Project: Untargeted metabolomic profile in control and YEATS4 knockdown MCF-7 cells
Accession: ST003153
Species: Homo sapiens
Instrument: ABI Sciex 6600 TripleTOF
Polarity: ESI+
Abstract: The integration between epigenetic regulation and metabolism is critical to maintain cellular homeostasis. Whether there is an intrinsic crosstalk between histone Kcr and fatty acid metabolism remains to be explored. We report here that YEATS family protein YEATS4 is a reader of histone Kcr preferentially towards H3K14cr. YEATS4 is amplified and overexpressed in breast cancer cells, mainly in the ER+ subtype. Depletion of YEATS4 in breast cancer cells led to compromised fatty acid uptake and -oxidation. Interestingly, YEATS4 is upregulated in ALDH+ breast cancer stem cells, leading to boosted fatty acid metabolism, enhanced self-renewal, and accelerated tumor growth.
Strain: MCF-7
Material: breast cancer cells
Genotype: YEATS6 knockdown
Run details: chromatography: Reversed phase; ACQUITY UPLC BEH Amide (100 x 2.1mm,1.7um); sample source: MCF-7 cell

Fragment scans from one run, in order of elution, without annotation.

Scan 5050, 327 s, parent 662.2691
Very strong (over 50%): m/z 154.062; 170.035; 382.103; 400.112
Strong (15 to 50%): m/z 132.087; 136.054; 285.145; 290.053; 301.111; 306.028; 308.064; 322.212; 324.031; 340.076; 383.404; 414.154; 439.036; 461.203; 492.124; 493.141; 495.181; 513.183; 531.177
Medium (4 to 15%): m/z 217.812; 218.222; 221.111; 222.145; 224.927; 352.392; 353.079; 355.001; 356.260; 361.390; 362.066; 364.029; 364.136

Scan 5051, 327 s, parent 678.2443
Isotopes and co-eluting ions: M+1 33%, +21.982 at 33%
Very strong (over 50%): m/z 285.141
Strong (15 to 50%): m/z 154.062; 416.090; 416.216; 547.163
Medium (4 to 15%): m/z 170.037; 324.043; 398.077; 529.141

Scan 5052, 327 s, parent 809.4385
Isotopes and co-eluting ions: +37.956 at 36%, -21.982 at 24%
Very strong (over 50%): m/z 416.210
Strong (15 to 50%): m/z 285.141; 547.291
Medium (4 to 15%): m/z 154.064; 170.040; 263.165; 414.921; 416.093; 432.199; 529.154; 547.160

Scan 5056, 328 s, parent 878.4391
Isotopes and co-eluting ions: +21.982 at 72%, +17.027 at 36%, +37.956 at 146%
Very strong (over 50%): m/z 878.438
Medium (4 to 15%): m/z 84.082; 688.334
Weak (up to 4%): m/z 76.102; 108.994; 132.082; 170.040; 195.989; 249.075; 373.846; 391.211; 428.234; 452.659; 478.530; 518.213; 535.379; 557.222; 575.246; 599.947; 603.822; 606.322; 616.283; 634.725; 640.165; 660.348; 670.331; 738.335; 747.117; 759.053; 760.153; 766.451; 789.389; 828.814; 833.639; 860.421; 875.737

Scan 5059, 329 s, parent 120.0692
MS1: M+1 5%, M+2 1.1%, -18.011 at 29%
Very strong (over 50%): m/z 56.051
Strong (15 to 50%): m/z 74.062
Medium (4 to 15%): m/z 57.035

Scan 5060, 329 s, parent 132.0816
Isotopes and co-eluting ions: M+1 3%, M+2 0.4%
Very strong (over 50%): m/z 44.051
Strong (15 to 50%): m/z 43.031
Medium (4 to 15%): m/z 90.057

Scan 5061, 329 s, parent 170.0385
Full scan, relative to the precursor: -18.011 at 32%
Very strong (over 50%): m/z 44.051; 90.058
Strong (15 to 50%): m/z 43.031; 83.064; 124.091
Medium (4 to 15%): m/z 42.034; 56.050; 58.053; 68.049; 69.047; 72.057; 81.048; 87.081; 96.070; 97.077; 109.083; 110.076; 114.068; 132.084; 135.064; 152.088

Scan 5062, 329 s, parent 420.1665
Very strong (over 50%): m/z 149.022; 213.010; 227.044; 257.027
Strong (15 to 50%): m/z 42.009; 50.983; 83.002; 98.064; 107.954; 109.079; 124.083; 170.914; 173.035; 210.996; 222.222; 227.275; 239.103; 245.074; 258.982; 263.306; 265.090; 283.077; 288.033; 289.120; 301.040; 304.932; 305.295; 306.820; 308.348; 309.076; 311.076; 311.267; 312.041; 313.137; 313.876; 376.081

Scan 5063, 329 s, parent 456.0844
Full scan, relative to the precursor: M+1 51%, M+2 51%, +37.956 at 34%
Very strong (over 50%): m/z 292.992; 337.025
Strong (15 to 50%): m/z 180.012; 194.028; 213.001; 235.962; 244.175; 248.966; 271.010; 368.046; 412.063
Medium (4 to 15%): m/z 48.039; 49.040; 100.123; 120.060; 132.080; 139.877; 172.796; 178.092; 182.085; 185.176; 192.009; 212.133; 213.127; 226.159; 226.999; 242.135; 248.217; 255.023; 266.976; 277.220; 294.820; 298.082; 310.999; 324.000; 328.149

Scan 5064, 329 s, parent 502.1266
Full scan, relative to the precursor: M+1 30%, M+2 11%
Very strong (over 50%): m/z 155.031; 243.052; 258.064
Strong (15 to 50%): m/z 136.044; 140.018; 151.057; 168.017; 174.014; 183.023; 192.019; 198.009; 208.077; 240.053; 241.043; 245.066; 292.987; 296.062; 324.058; 382.980; 383.211; 399.095; 427.092
Medium (4 to 15%): m/z 132.082; 142.034; 170.033; 171.983; 184.988; 209.059; 212.055; 213.034; 215.059; 242.733; 267.034; 311.011; 311.128; 323.090

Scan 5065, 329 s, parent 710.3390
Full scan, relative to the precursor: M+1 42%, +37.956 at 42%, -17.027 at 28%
Very strong (over 50%): m/z 710.335
Strong (15 to 50%): m/z 591.102
Medium (4 to 15%): m/z 324.051; 503.043; 547.074
Weak (up to 4%): m/z 85.001; 103.005; 107.067; 120.058; 123.867; 162.054; 175.099; 180.005; 183.028; 196.011; 200.067; 207.915; 217.038; 245.061; 249.006; 252.056; 258.066; 274.328; 286.992; 319.746; 338.324; 339.369; 399.095; 428.039; 450.026; 460.050; 460.174; 472.309; 487.245; 498.272; 502.315

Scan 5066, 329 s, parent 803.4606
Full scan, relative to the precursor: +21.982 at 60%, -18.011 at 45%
Very strong (over 50%): m/z 132.082; 710.369
Strong (15 to 50%): m/z 104.084; 118.028; 132.925; 139.895; 195.983; 263.069; 368.672; 424.204; 428.278; 470.250; 474.694; 513.368; 521.141; 541.268; 547.064; 560.258; 569.239; 570.138; 572.980; 573.576; 582.214; 590.012; 591.044; 622.194; 662.245; 684.159; 684.295; 684.619; 696.989; 727.162; 728.955; 751.298; 758.283; 785.205
